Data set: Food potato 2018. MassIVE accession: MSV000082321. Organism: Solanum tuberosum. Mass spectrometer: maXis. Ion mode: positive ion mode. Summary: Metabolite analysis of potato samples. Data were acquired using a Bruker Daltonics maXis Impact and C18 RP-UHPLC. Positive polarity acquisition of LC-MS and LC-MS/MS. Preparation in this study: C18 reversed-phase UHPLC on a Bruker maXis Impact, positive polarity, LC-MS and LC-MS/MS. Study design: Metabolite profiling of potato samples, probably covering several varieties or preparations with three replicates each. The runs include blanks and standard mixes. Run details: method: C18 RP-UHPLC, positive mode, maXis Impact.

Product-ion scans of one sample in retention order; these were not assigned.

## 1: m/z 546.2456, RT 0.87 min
188.0702 / 1.000
205.0966 / 0.239
180.1021 / 0.224
189.0736 / 0.135
146.0604 / 0.098
121.0647 / 0.063
138.0909 / 0.035
159.0912 / 0.035
181.1050 / 0.026
206.1008 / 0.024
144.0801 / 0.021

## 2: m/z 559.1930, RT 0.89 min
188.0704 / 1.000
205.0968 / 0.276
189.0735 / 0.135
146.0597 / 0.112
206.0999 / 0.035
159.0915 / 0.034
144.0803 / 0.023

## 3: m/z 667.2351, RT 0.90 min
188.0703 / 1.000
205.0968 / 0.317
189.0736 / 0.134
146.0605 / 0.072
206.0995 / 0.042
159.0919 / 0.021

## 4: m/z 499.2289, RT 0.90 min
188.0701 / 1.000
205.0973 / 0.252
146.0599 / 0.121
189.0745 / 0.112
206.0990 / 0.047
144.0785 / 0.033
163.0403 / 0.033
159.0904 / 0.031
130.0486 / 0.027

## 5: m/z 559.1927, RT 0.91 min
188.0703 / 1.000
205.0968 / 0.275
189.0736 / 0.132
146.0596 / 0.112
159.0914 / 0.037
206.0999 / 0.036
144.0807 / 0.022

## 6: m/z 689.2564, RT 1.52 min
217.0968 / 1.000
144.0804 / 0.954
218.1001 / 0.134
145.0833 / 0.111
147.0433 / 0.049
171.0909 / 0.021

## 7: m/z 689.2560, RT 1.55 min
217.0972 / 1.000
144.0800 / 0.927
218.0983 / 0.103
145.0838 / 0.096
147.0437 / 0.044
171.0920 / 0.028
293.1019 / 0.020

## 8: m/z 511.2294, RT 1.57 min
144.0803 / 1.000
217.0967 / 0.650
147.0445 / 0.174
293.1490 / 0.119
145.0839 / 0.105
218.0993 / 0.084
219.1103 / 0.030
120.0806 / 0.023
151.0745 / 0.023
191.1174 / 0.022
294.1538 / 0.021
148.0462 / 0.021

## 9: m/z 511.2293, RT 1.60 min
144.0801 / 1.000
217.0970 / 0.633
145.0836 / 0.113
218.0998 / 0.101
120.0800 / 0.095
147.0430 / 0.066
151.0756 / 0.066
191.1159 / 0.045
219.1145 / 0.039
293.1528 / 0.032
171.0932 / 0.030
217.1540 / 0.029
161.0914 / 0.026
348.1518 / 0.025

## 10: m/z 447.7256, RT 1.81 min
175.1182 / 1.000
136.0755 / 0.656
105.0664 / 0.559
288.2040 / 0.482
229.0938 / 0.465
181.0624 / 0.269
184.0698 / 0.215
271.1755 / 0.204
212.0667 / 0.196
250.1184 / 0.183
395.2030 / 0.183
216.0964 / 0.179
164.0338 / 0.178
441.1387 / 0.174

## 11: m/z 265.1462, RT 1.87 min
177.0540 / 1.000
145.0278 / 0.813
117.0334 / 0.176
149.0592 / 0.169
123.0443 / 0.148
178.0578 / 0.068
146.0314 / 0.054
222.1125 / 0.038
147.0801 / 0.024
112.1125 / 0.024
158.0725 / 0.021
175.0729 / 0.020
131.0851 / 0.020

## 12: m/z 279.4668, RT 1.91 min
123.0435 / 1.000
179.0156 / 0.552
222.1113 / 0.380
112.1123 / 0.325
254.0835 / 0.213
252.0674 / 0.169
129.1406 / 0.132
197.0273 / 0.126
167.0160 / 0.115
221.0268 / 0.113
165.0546 / 0.109
84.0455 / 0.108
84.0826 / 0.099
195.0106 / 0.095

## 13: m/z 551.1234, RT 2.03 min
163.0383 / 1.000
287.0906 / 0.188
429.0695 / 0.183
411.0567 / 0.152
164.0445 / 0.080
135.0438 / 0.070
273.0239 / 0.065
145.0252 / 0.057
393.0526 / 0.052
231.0184 / 0.045
430.0682 / 0.042
499.7729 / 0.039
405.0714 / 0.034
374.0725 / 0.033

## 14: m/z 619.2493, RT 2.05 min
265.1540 / 1.000
540.0057 / 0.955
163.0383 / 0.725
477.9889 / 0.427
558.0161 / 0.355
166.0861 / 0.333
529.3013 / 0.257
475.9913 / 0.233
393.9694 / 0.224
367.2705 / 0.214
455.9868 / 0.168
266.1576 / 0.148
413.9756 / 0.142
72.0822 / 0.132

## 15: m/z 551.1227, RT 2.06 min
163.0381 / 1.000
429.0683 / 0.172
411.0579 / 0.166
164.0426 / 0.104
287.0908 / 0.087
273.0285 / 0.065
412.0630 / 0.058
405.0683 / 0.055
249.0265 / 0.054
231.0161 / 0.048
393.0487 / 0.048
145.0280 / 0.047
341.0512 / 0.033
117.0346 / 0.031

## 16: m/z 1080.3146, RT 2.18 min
163.0383 / 1.000
355.1017 / 0.397
377.0837 / 0.155
164.0417 / 0.090
356.1049 / 0.076

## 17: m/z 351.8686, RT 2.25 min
163.0379 / 1.000
135.0434 / 0.178
145.0277 / 0.126
136.0746 / 0.058
129.1019 / 0.043
117.0328 / 0.043
164.0413 / 0.041
84.0810 / 0.028
130.0851 / 0.023

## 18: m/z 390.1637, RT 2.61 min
120.0794 / 1.000
166.0836 / 0.522
121.0823 / 0.110
164.0677 / 0.109
167.0864 / 0.071
222.1095 / 0.071
146.0586 / 0.059
136.0736 / 0.055
129.1012 / 0.052
149.0583 / 0.050
131.0467 / 0.044
179.0131 / 0.039
210.0737 / 0.028
86.0964 / 0.027

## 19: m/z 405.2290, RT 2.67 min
159.1105 / 1.000
219.1304 / 0.270
173.1262 / 0.267
132.0999 / 0.248
187.1050 / 0.177
160.1133 / 0.083
114.0902 / 0.069
86.0960 / 0.066
201.1199 / 0.053
120.0790 / 0.051
72.0814 / 0.048
129.0999 / 0.034
174.1296 / 0.028
87.0556 / 0.025

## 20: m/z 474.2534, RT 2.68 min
222.1091 / 1.000
474.2535 / 0.564
223.1120 / 0.144
165.0521 / 0.117
123.0421 / 0.113
236.1244 / 0.098
293.1815 / 0.049
457.2285 / 0.037
310.2086 / 0.029
456.2432 / 0.027

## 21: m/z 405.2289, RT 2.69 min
159.1098 / 1.000
120.0790 / 0.389
173.1251 / 0.322
132.0998 / 0.237
219.1298 / 0.206
129.1003 / 0.201
86.0963 / 0.162
187.1047 / 0.154
209.1146 / 0.105
233.1608 / 0.094
149.0933 / 0.094
114.0884 / 0.094
191.1032 / 0.090
136.0740 / 0.086

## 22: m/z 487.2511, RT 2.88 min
147.0411 / 1.000
173.1249 / 0.332
293.0971 / 0.298
156.0735 / 0.178
136.0733 / 0.116
201.1195 / 0.077
200.0997 / 0.071
269.1560 / 0.056
110.0699 / 0.056
148.0449 / 0.055
129.1007 / 0.053
111.0421 / 0.048
174.1286 / 0.042
271.1364 / 0.040

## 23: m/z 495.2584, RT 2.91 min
147.0410 / 1.000
129.1002 / 0.359
177.0516 / 0.309
148.0430 / 0.214
110.0691 / 0.212
136.0745 / 0.163
86.0954 / 0.142
84.0791 / 0.138
409.0769 / 0.108
293.0959 / 0.089
178.0516 / 0.086
427.0844 / 0.086
486.2599 / 0.084
451.0794 / 0.076

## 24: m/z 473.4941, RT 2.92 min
147.0411 / 1.000
293.0958 / 0.200
187.1403 / 0.135
148.0447 / 0.093
129.1000 / 0.091
183.1454 / 0.060
86.0956 / 0.056
385.2115 / 0.055
357.2190 / 0.054
414.2742 / 0.053
272.1298 / 0.047
70.0657 / 0.047
136.0735 / 0.046
84.0808 / 0.042

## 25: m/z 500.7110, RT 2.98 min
222.1081 / 1.000
123.0417 / 0.572
293.1798 / 0.484
179.0124 / 0.362
169.0940 / 0.221
130.0474 / 0.201
463.1961 / 0.151
223.1108 / 0.136
165.0511 / 0.120
282.1759 / 0.107
294.1841 / 0.097
349.1507 / 0.093
141.0986 / 0.093
376.1657 / 0.079

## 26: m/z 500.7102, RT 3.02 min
159.0882 / 1.000
177.0508 / 0.483
157.1302 / 0.300
170.0567 / 0.225
400.1887 / 0.181
323.1056 / 0.173
130.0625 / 0.144
175.1150 / 0.135
160.0910 / 0.129
244.1028 / 0.116
132.0780 / 0.107
86.0956 / 0.106
400.6895 / 0.091
428.2184 / 0.081

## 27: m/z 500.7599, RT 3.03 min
159.0883 / 1.000
157.1300 / 0.273
170.0563 / 0.255
177.0509 / 0.223
130.0622 / 0.141
400.1884 / 0.133
175.1152 / 0.127
132.0780 / 0.126
160.0911 / 0.120
86.0955 / 0.104
227.0763 / 0.078
244.1030 / 0.078
229.0880 / 0.070
158.0892 / 0.070

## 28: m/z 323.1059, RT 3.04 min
177.0508 / 1.000
145.0252 / 0.973
117.0310 / 0.212
149.0565 / 0.196
178.0539 / 0.084
146.0283 / 0.075
129.0992 / 0.025
120.0779 / 0.025
89.0385 / 0.023
111.0411 / 0.023
150.0575 / 0.022
134.0355 / 0.022

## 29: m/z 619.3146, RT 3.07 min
446.7264 / 1.000
447.2272 / 0.461
539.9940 / 0.400
346.7072 / 0.388
425.2052 / 0.365
110.0692 / 0.300
470.2632 / 0.259
360.7037 / 0.195
477.9800 / 0.191
503.2676 / 0.173
489.2699 / 0.172
583.3450 / 0.167
447.7291 / 0.149
347.2096 / 0.139

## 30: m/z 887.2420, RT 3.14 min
271.0538 / 1.000
725.1924 / 0.194
272.0571 / 0.170
433.1037 / 0.135
726.1953 / 0.081
887.2414 / 0.070
434.1074 / 0.032
273.0588 / 0.022

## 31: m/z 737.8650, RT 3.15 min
230.1081 / 1.000
737.8640 / 0.493
231.1106 / 0.117
217.1271 / 0.112
271.0546 / 0.094
213.0816 / 0.086
245.1223 / 0.085
129.0989 / 0.077
120.0781 / 0.069
346.1681 / 0.060
199.1027 / 0.054
566.7701 / 0.053
70.0648 / 0.048
457.2668 / 0.045

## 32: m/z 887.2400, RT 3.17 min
271.0534 / 1.000
725.1912 / 0.185
272.0568 / 0.170
433.1030 / 0.134
726.1942 / 0.074
887.2396 / 0.061
434.1061 / 0.032

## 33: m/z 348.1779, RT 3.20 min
123.0410 / 1.000
222.1065 / 0.699
293.1785 / 0.221
165.0500 / 0.116
223.1099 / 0.080
124.0444 / 0.075
112.1101 / 0.058
137.0557 / 0.055
129.1351 / 0.047
294.1813 / 0.038

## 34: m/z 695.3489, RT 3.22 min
695.3486 / 1.000
222.1069 / 0.306
293.1790 / 0.174
531.3047 / 0.041
223.1098 / 0.040
294.1818 / 0.038
457.2225 / 0.031
693.3325 / 0.028
513.2962 / 0.023
474.2488 / 0.017
221.1232 / 0.016
532.3111 / 0.013
678.3282 / 0.012
458.2302 / 0.009

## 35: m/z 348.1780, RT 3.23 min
123.0408 / 1.000
222.1068 / 0.704
293.1787 / 0.225
120.0776 / 0.177
86.0955 / 0.122
166.0805 / 0.118
129.1353 / 0.095
165.0490 / 0.094
112.1104 / 0.085
223.1092 / 0.080
124.0426 / 0.065
157.1299 / 0.063
294.1853 / 0.059
129.1017 / 0.042

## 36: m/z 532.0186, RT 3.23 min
129.0992 / 1.000
136.0731 / 0.718
84.0791 / 0.486
120.0776 / 0.398
237.1183 / 0.310
169.1299 / 0.307
86.0948 / 0.276
70.0651 / 0.268
110.0698 / 0.258
197.1238 / 0.250
450.2722 / 0.227
199.1004 / 0.224
216.1275 / 0.214
322.1768 / 0.210

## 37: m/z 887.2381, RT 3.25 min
271.0531 / 1.000
725.1899 / 0.190
272.0566 / 0.181
433.1023 / 0.168
887.2382 / 0.090
726.1935 / 0.082
434.1061 / 0.040
273.0591 / 0.022
727.1968 / 0.021

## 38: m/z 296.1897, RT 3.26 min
120.0777 / 1.000
129.0987 / 0.652
103.0522 / 0.173
84.0796 / 0.119
121.0815 / 0.088
86.0947 / 0.056
270.1743 / 0.046
130.1009 / 0.043
200.1339 / 0.042
224.1692 / 0.028
197.1591 / 0.025
152.1395 / 0.024

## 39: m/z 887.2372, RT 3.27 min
271.0528 / 1.000
725.1892 / 0.196
272.0564 / 0.190
433.1020 / 0.170
887.2368 / 0.095
726.1923 / 0.086
434.1055 / 0.042
273.0587 / 0.023
727.1948 / 0.021

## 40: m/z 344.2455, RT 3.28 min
185.1594 / 1.000
86.0950 / 0.874
72.0805 / 0.238
231.1639 / 0.174
186.1626 / 0.089
213.1533 / 0.085
132.0982 / 0.059
87.0977 / 0.038

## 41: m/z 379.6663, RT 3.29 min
110.0689 / 1.000
120.0774 / 0.336
231.1164 / 0.279
104.0505 / 0.269
275.1169 / 0.223
129.0987 / 0.210
176.1141 / 0.183
202.1037 / 0.140
247.1266 / 0.133
258.0923 / 0.121
146.0607 / 0.110
102.0529 / 0.100
84.0421 / 0.093
84.0782 / 0.074

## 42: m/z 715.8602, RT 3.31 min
157.1294 / 1.000
185.1233 / 0.458
172.0666 / 0.455
243.1018 / 0.357
356.1833 / 0.280
299.1632 / 0.238
86.0950 / 0.222
314.1380 / 0.215
677.3550 / 0.200
715.8621 / 0.190
623.8029 / 0.160
399.2254 / 0.130
313.1435 / 0.128
311.1649 / 0.120

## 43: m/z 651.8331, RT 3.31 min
157.1296 / 1.000
172.0670 / 0.441
129.0983 / 0.318
185.1234 / 0.309
243.1022 / 0.276
86.0944 / 0.227
549.2993 / 0.169
120.0782 / 0.144
299.1647 / 0.142
356.1838 / 0.138
313.1426 / 0.136
314.1382 / 0.135
300.1599 / 0.122
183.1448 / 0.119

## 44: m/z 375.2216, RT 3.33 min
129.0986 / 1.000
136.0715 / 0.517
186.1187 / 0.218
141.0981 / 0.213
146.0557 / 0.207
127.0832 / 0.192
84.0793 / 0.185
273.1155 / 0.158
86.0949 / 0.152
152.0666 / 0.131
292.1578 / 0.120
169.0919 / 0.115
270.1729 / 0.083
373.2713 / 0.081

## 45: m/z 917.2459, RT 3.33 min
271.0526 / 1.000
301.0624 / 0.277
755.1983 / 0.236
433.1015 / 0.177
272.0561 / 0.172
917.2469 / 0.116
756.2018 / 0.096
463.1119 / 0.044
302.0656 / 0.043
434.1051 / 0.042
757.2043 / 0.023
273.0580 / 0.020

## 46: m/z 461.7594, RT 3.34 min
271.0520 / 1.000
120.0773 / 0.848
129.0992 / 0.580
110.0687 / 0.335
177.0487 / 0.308
187.1026 / 0.273
207.1070 / 0.253
86.0949 / 0.246
266.1537 / 0.236
84.0793 / 0.206
147.1089 / 0.187
294.1732 / 0.143
70.0642 / 0.132
301.0634 / 0.126

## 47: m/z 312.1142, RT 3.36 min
145.0237 / 1.000
177.0491 / 0.901
117.0300 / 0.265
149.0552 / 0.218
146.0268 / 0.078
178.0523 / 0.076
134.0324 / 0.041
89.0369 / 0.036
118.0347 / 0.021

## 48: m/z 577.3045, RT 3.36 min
129.0984 / 1.000
570.3085 / 0.818
185.1592 / 0.388
147.0717 / 0.376
571.3113 / 0.264
130.0462 / 0.259
358.1621 / 0.252
326.1639 / 0.245
187.1020 / 0.225
276.1628 / 0.195
491.2473 / 0.177
502.2845 / 0.167
120.0776 / 0.163
456.2685 / 0.146

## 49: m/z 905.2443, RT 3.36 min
289.0622 / 1.000
147.0395 / 0.719
293.0934 / 0.684
271.0519 / 0.437
121.0248 / 0.342
290.0658 / 0.164
294.0968 / 0.115
433.1001 / 0.095
275.0831 / 0.077
148.0430 / 0.074
272.0551 / 0.068
725.1867 / 0.066
313.0615 / 0.057
213.0845 / 0.040

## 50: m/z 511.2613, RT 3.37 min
129.0981 / 1.000
358.1617 / 0.578
130.0457 / 0.343
120.0770 / 0.305
86.0950 / 0.297
147.0711 / 0.293
84.0790 / 0.283
326.1613 / 0.262
201.1163 / 0.252
341.1369 / 0.248
455.2108 / 0.229
207.1059 / 0.193
313.1414 / 0.192
276.1618 / 0.163

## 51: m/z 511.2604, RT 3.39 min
129.0977 / 1.000
358.1601 / 0.398
84.0790 / 0.371
120.0775 / 0.356
86.0945 / 0.321
326.1613 / 0.308
147.0708 / 0.245
130.0451 / 0.230
341.1361 / 0.201
136.0711 / 0.176
207.1059 / 0.169
455.2126 / 0.163
183.1429 / 0.162
201.1161 / 0.159

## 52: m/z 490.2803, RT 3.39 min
226.1475 / 1.000
328.2127 / 0.995
183.1436 / 0.797
169.1283 / 0.700
129.0977 / 0.685
197.1222 / 0.506
189.0809 / 0.345
126.0508 / 0.323
171.0710 / 0.228
211.1369 / 0.209
70.0649 / 0.200
296.1151 / 0.198
144.0602 / 0.185
329.2156 / 0.164

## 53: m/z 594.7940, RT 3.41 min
486.2419 / 1.000
287.0449 / 0.954
594.7929 / 0.912
539.2410 / 0.742
129.0982 / 0.626
120.0775 / 0.593
486.7439 / 0.550
70.0647 / 0.452
450.2509 / 0.395
136.0714 / 0.353
425.1997 / 0.269
86.0943 / 0.255
540.2459 / 0.250
376.1831 / 0.242

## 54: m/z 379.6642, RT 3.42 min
120.0771 / 1.000
110.0681 / 0.217
219.1412 / 0.117
121.0803 / 0.096
231.1162 / 0.076
279.1606 / 0.069
173.1122 / 0.068
104.0498 / 0.065
218.1312 / 0.062
86.0950 / 0.056
172.1095 / 0.056
217.1300 / 0.050
176.1118 / 0.045
129.0971 / 0.044

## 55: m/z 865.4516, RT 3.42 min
865.4513 / 1.000
129.0982 / 0.450
412.0909 / 0.283
283.0508 / 0.267
287.0464 / 0.220
185.1596 / 0.207
147.0379 / 0.191
271.0536 / 0.149
147.0701 / 0.118
293.0966 / 0.104
725.4406 / 0.103
742.8875 / 0.087
323.1038 / 0.086
502.2871 / 0.084

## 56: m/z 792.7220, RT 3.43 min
792.7214 / 1.000
287.0458 / 0.306
129.0984 / 0.174
276.1270 / 0.129
230.1058 / 0.114
120.0767 / 0.107
547.2676 / 0.105
289.0614 / 0.102
486.2390 / 0.093
738.3710 / 0.086
271.0492 / 0.085
201.1178 / 0.082
177.0490 / 0.082
136.0710 / 0.077

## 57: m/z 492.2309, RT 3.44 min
120.0771 / 1.000
129.0988 / 0.658
166.0817 / 0.316
84.0791 / 0.259
136.0708 / 0.247
102.0523 / 0.157
121.0801 / 0.155
297.0657 / 0.141
240.1276 / 0.138
186.1191 / 0.131
448.1642 / 0.117
84.0425 / 0.113
201.1151 / 0.105
226.0764 / 0.101

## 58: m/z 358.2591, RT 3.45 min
86.0946 / 1.000
199.1741 / 0.379
245.1785 / 0.124
216.1137 / 0.098
177.0498 / 0.064
120.0756 / 0.062
227.1690 / 0.060
132.0988 / 0.059
200.1778 / 0.058
202.1012 / 0.053
84.0789 / 0.050
253.1630 / 0.048
145.0231 / 0.047
129.0986 / 0.040

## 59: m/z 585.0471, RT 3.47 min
129.0980 / 1.000
570.3068 / 0.730
185.1590 / 0.492
147.0713 / 0.372
571.3106 / 0.318
201.1172 / 0.288
326.1618 / 0.266
130.0460 / 0.260
86.0950 / 0.252
358.1609 / 0.219
120.0771 / 0.205
491.2465 / 0.202
213.1524 / 0.202
276.1620 / 0.191

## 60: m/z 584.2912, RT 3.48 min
129.0982 / 1.000
570.3071 / 0.799
185.1588 / 0.393
147.0716 / 0.368
201.1165 / 0.277
326.1621 / 0.274
86.0946 / 0.270
130.0456 / 0.258
358.1612 / 0.251
571.3098 / 0.249
491.2462 / 0.203
276.1615 / 0.193
502.2832 / 0.163
120.0770 / 0.159

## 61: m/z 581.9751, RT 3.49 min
129.0981 / 1.000
570.3071 / 0.706
185.1588 / 0.360
147.0715 / 0.336
86.0946 / 0.287
130.0457 / 0.265
201.1169 / 0.258
326.1623 / 0.258
358.1614 / 0.234
571.3101 / 0.220
491.2470 / 0.190
276.1616 / 0.182
84.0792 / 0.162
120.0771 / 0.160

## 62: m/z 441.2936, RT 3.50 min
185.1587 / 1.000
213.1527 / 0.615
116.0669 / 0.353
229.1473 / 0.278
86.0945 / 0.258
186.1617 / 0.095
214.1556 / 0.083
230.1513 / 0.031
72.0800 / 0.028
326.2320 / 0.027

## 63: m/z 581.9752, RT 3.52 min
129.0980 / 1.000
570.3069 / 0.632
185.1589 / 0.331
147.0713 / 0.307
86.0946 / 0.286
201.1167 / 0.268
326.1617 / 0.251
130.0454 / 0.243
358.1615 / 0.217
571.3088 / 0.197
276.1619 / 0.181
491.2461 / 0.174
120.0771 / 0.168
84.0789 / 0.157

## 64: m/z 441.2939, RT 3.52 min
185.1586 / 1.000
213.1526 / 0.566
116.0669 / 0.396
86.0946 / 0.295
229.1468 / 0.255
186.1620 / 0.107
214.1561 / 0.071
72.0798 / 0.039
136.0710 / 0.033
230.1496 / 0.032
326.2337 / 0.026
117.0697 / 0.025
269.1143 / 0.021

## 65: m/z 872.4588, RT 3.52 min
872.4573 / 1.000
129.0981 / 0.366
868.4724 / 0.235
869.4755 / 0.188
185.1588 / 0.134
147.0714 / 0.124
570.3078 / 0.120
456.2677 / 0.108
799.4221 / 0.101
799.9261 / 0.089
246.1361 / 0.087
766.8882 / 0.086
766.3832 / 0.085
271.0506 / 0.084

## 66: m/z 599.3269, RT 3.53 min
187.1014 / 1.000
173.1225 / 0.555
129.0981 / 0.148
287.0883 / 0.133
86.0942 / 0.121
188.1054 / 0.111
201.1158 / 0.084
412.2786 / 0.068
585.2812 / 0.064
469.1909 / 0.057
487.2003 / 0.054
174.1259 / 0.051
372.1764 / 0.049
356.1096 / 0.042

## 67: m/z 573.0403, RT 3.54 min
446.7225 / 1.000
447.2238 / 0.451
136.0714 / 0.312
120.0769 / 0.305
346.7028 / 0.288
110.0681 / 0.263
470.2585 / 0.229
129.0984 / 0.199
503.2628 / 0.189
489.2645 / 0.188
86.0949 / 0.186
360.7003 / 0.167
201.1167 / 0.164
447.7256 / 0.158

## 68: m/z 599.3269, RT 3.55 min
187.1022 / 1.000
173.1225 / 0.506
129.0985 / 0.494
86.0946 / 0.247
84.0787 / 0.227
120.0771 / 0.214
136.0708 / 0.204
287.0891 / 0.163
201.1172 / 0.128
188.1036 / 0.117
147.0384 / 0.109
174.1258 / 0.107
187.1375 / 0.106
70.0639 / 0.103

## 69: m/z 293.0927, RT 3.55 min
147.0399 / 1.000
119.0452 / 0.238
130.0608 / 0.161
159.0869 / 0.096
112.0851 / 0.095
157.1058 / 0.095
148.0420 / 0.093
120.0499 / 0.057
198.1191 / 0.052
211.1174 / 0.052
70.0656 / 0.051
256.1388 / 0.048
169.0748 / 0.045
144.0740 / 0.041

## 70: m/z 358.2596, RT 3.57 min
86.0945 / 1.000
199.1740 / 0.395
245.1780 / 0.170
227.1680 / 0.053
87.0976 / 0.051
132.0971 / 0.050
200.1777 / 0.034
129.0969 / 0.034

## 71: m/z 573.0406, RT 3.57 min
446.7222 / 1.000
447.2220 / 0.479
346.7022 / 0.328
110.0681 / 0.324
129.0989 / 0.320
120.0779 / 0.260
470.2593 / 0.253
136.0708 / 0.210
86.0946 / 0.199
489.2654 / 0.186
503.2625 / 0.177
347.2041 / 0.172
360.7022 / 0.166
447.7251 / 0.159

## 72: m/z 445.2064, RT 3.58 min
120.0773 / 1.000
110.0679 / 0.609
173.1226 / 0.519
86.0945 / 0.423
129.0983 / 0.292
253.0847 / 0.238
185.1598 / 0.235
263.1310 / 0.234
143.1147 / 0.222
136.0713 / 0.162
201.1183 / 0.126
279.1607 / 0.123
70.0649 / 0.119
219.1280 / 0.103

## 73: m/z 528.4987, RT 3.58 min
129.0983 / 1.000
136.0714 / 0.940
110.0680 / 0.575
120.0774 / 0.367
181.0914 / 0.312
370.3310 / 0.308
86.0950 / 0.300
209.0835 / 0.234
268.1592 / 0.213
185.1229 / 0.208
226.1456 / 0.189
429.1794 / 0.183
352.3224 / 0.178
187.1411 / 0.177

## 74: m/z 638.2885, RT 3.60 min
222.1056 / 1.000
474.2464 / 0.857
456.2360 / 0.852
293.1773 / 0.821
638.2891 / 0.341
457.2317 / 0.331
475.2498 / 0.255
294.1801 / 0.157
223.1086 / 0.145
236.1207 / 0.094
458.2285 / 0.071
396.2183 / 0.057
165.0500 / 0.044
123.0403 / 0.041

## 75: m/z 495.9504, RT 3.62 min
129.0980 / 1.000
86.0944 / 0.677
136.0718 / 0.587
84.0786 / 0.388
183.1429 / 0.310
189.1192 / 0.252
191.0781 / 0.212
120.0763 / 0.190
187.1004 / 0.172
296.1571 / 0.170
110.0686 / 0.156
343.1617 / 0.156
171.1080 / 0.152
456.2436 / 0.146

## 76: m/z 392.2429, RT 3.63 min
120.0771 / 1.000
86.0942 / 0.303
279.1623 / 0.205
233.1569 / 0.131
121.0792 / 0.105
199.1746 / 0.068
166.0821 / 0.044
132.0959 / 0.040
280.1663 / 0.027
261.1531 / 0.023

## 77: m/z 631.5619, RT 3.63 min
129.0975 / 1.000
136.0719 / 0.279
86.0935 / 0.238
631.5561 / 0.220
120.0788 / 0.202
110.0680 / 0.150
186.1177 / 0.146
70.0652 / 0.146
84.0783 / 0.145
201.1157 / 0.142
486.2452 / 0.129
183.1441 / 0.114
187.1013 / 0.109
130.0464 / 0.100

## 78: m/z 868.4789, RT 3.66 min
868.4785 / 1.000
866.4636 / 0.046

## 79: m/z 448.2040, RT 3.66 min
163.1062 / 1.000
187.1048 / 0.302
233.1085 / 0.260
191.1006 / 0.242
173.0896 / 0.214
215.0993 / 0.185
205.1125 / 0.178
164.1090 / 0.138
121.0613 / 0.135
125.0553 / 0.133
145.0969 / 0.124
120.0769 / 0.116
129.0975 / 0.098
151.0706 / 0.095

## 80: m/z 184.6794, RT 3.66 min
100.1093 / 1.000
126.1235 / 0.512
84.0790 / 0.203
81.0319 / 0.056
98.0930 / 0.050
69.0686 / 0.045
72.0796 / 0.044

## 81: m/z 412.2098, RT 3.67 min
120.0770 / 1.000
219.1428 / 0.204
121.0811 / 0.092
166.0797 / 0.046
110.0681 / 0.045
86.0935 / 0.040
265.1463 / 0.033
84.0805 / 0.030
220.1449 / 0.030
247.1367 / 0.026
129.0981 / 0.023
396.3136 / 0.021
143.1136 / 0.020

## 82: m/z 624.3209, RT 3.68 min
622.0104 / 1.000
166.0805 / 0.125
253.1106 / 0.124
539.9905 / 0.108
120.0772 / 0.066
570.3087 / 0.061
185.1589 / 0.060
326.1615 / 0.058
129.0983 / 0.049
477.9754 / 0.047
448.2345 / 0.043
187.1020 / 0.043
557.9991 / 0.035
207.1059 / 0.027

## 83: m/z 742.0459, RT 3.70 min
472.2738 / 1.000
263.1319 / 0.539
740.4342 / 0.447
129.0982 / 0.393
473.2752 / 0.351
742.0494 / 0.312
197.1231 / 0.248
86.0941 / 0.217
136.0727 / 0.184
738.4186 / 0.172
183.1447 / 0.168
147.0400 / 0.162
739.4225 / 0.152
300.1101 / 0.147

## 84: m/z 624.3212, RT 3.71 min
622.0111 / 1.000
539.9898 / 0.103
477.9757 / 0.044
557.9996 / 0.039
166.0807 / 0.036
253.1101 / 0.030
129.0986 / 0.028
475.9802 / 0.025
120.0771 / 0.024
455.9739 / 0.020

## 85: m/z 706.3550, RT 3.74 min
692.8333 / 1.000
693.3344 / 0.860
706.3564 / 0.512
693.8361 / 0.305
486.2419 / 0.244
635.8132 / 0.230
120.0765 / 0.206
678.8339 / 0.203
679.8403 / 0.169
679.3369 / 0.159
205.1110 / 0.154
636.3112 / 0.148
680.3447 / 0.147
680.1013 / 0.130

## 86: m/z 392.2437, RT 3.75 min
120.0774 / 1.000
86.0948 / 0.479
199.1741 / 0.259
279.1608 / 0.180
233.1583 / 0.129
121.0818 / 0.129
166.0820 / 0.063
234.1607 / 0.037
103.0499 / 0.035
132.0945 / 0.034
87.0980 / 0.030
280.1627 / 0.029
261.1547 / 0.029
84.0792 / 0.021

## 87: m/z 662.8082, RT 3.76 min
263.1320 / 1.000
173.1238 / 0.387
264.1355 / 0.159
201.1183 / 0.100
129.0991 / 0.096
602.2288 / 0.083
230.0710 / 0.078
70.0651 / 0.072
359.1114 / 0.064
120.0773 / 0.059
430.1807 / 0.044
86.0951 / 0.043
240.1286 / 0.035
174.1252 / 0.033

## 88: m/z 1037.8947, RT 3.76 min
1037.8953 / 1.000
249.0914 / 0.903
435.1516 / 0.852
221.0975 / 0.558
320.1269 / 0.373
159.0874 / 0.182
436.1540 / 0.178
250.0941 / 0.123
1033.6400 / 0.118
130.0616 / 0.114
1033.8890 / 0.114
1019.1375 / 0.101
175.1026 / 0.100
1019.3865 / 0.094

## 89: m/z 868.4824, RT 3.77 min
868.4820 / 1.000
866.4677 / 0.941

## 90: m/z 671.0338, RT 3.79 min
129.0995 / 1.000
263.1322 / 0.855
86.0949 / 0.751
143.1138 / 0.634
576.3053 / 0.590
197.1236 / 0.528
576.6450 / 0.470
136.0743 / 0.430
325.1009 / 0.393
171.1077 / 0.377
169.1296 / 0.361
576.9792 / 0.360
120.0785 / 0.300
70.0640 / 0.270

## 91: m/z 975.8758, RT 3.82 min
975.8748 / 1.000
141.0625 / 0.947
159.0740 / 0.889
187.0667 / 0.720
183.1454 / 0.507
120.0779 / 0.394
929.6161 / 0.308
929.3577 / 0.277
175.1034 / 0.259
130.0616 / 0.206
929.8610 / 0.178
70.0657 / 0.175
211.1376 / 0.175
115.0847 / 0.170
